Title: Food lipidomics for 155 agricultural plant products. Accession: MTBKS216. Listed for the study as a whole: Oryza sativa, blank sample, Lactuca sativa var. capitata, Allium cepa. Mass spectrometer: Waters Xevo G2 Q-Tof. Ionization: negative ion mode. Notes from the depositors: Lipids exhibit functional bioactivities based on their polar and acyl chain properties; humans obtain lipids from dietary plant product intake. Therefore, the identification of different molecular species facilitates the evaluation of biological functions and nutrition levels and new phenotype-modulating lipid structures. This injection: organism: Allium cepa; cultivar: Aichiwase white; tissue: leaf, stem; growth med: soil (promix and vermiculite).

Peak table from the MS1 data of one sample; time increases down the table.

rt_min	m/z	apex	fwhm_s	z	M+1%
3.04	261.891	2.9e2	1	-	-
3.05	834.520	3.3e2	2	-	-
3.05	223.840	3.0e2	2	-	-
3.05	975.609	2.6e2	2	-	-
3.05	759.489	2.1e2	2	-	-
3.05	760.476	2.2e2	2	-	-
3.05	693.456	2.7e2	4	-	-
3.06	858.545	6.0e2	4	-	-
3.06	221.843	5.1e2	6	-	-
3.07	197.811	6.8e2	1	-	-
3.07	670.449	2.0e2	3	-	-
3.07	199.804	5.3e2	18	-	-
3.07	824.468	2.7e2	3	-	-
3.07	976.594	2.5e2	3	-	-
3.07	324.709	3.2e2	2	-	-
3.07	225.798	2.6e2	3	-	-
3.08	842.544	4.0e2	3	-	-
3.08	832.533	4.0e2	2	-	-
3.08	320.719	3.8e2	2	-	-
3.08	159.978	3.4e2	3	-	-
3.08	973.569	2.3e2	3	-	-
3.08	142.881	2.1e2	2	-	-
3.08	1116.600	5.6e2	2	-	-
3.08	975.587	4.3e2	2	-	-
3.08	759.476	3.5e2	5	-	-
3.08	261.901	2.8e2	2	-	-
3.09	834.544	2.9e2	2	-	-
3.10	669.465	3.5e2	3	-	-
3.11	101.933	3.9e2	3	-	-
3.11	854.532	3.4e2	4	-	-
3.11	833.551	3.2e2	2	-	-
3.11	817.530	2.9e2	3	-	-
3.11	144.922	2.7e2	2	-	-
3.11	811.479	6.2e2	1	-	-
3.11	834.531	3.3e2	1	-	-
3.11	175.059	2.7e2	2	-	-
3.11	949.482	3.3e2	1	-	-
3.11	142.883	2.6e2	1	-	-
3.12	852.517	5.0e2	3	1	51
3.12	162.840	2.1e2	4	-	-
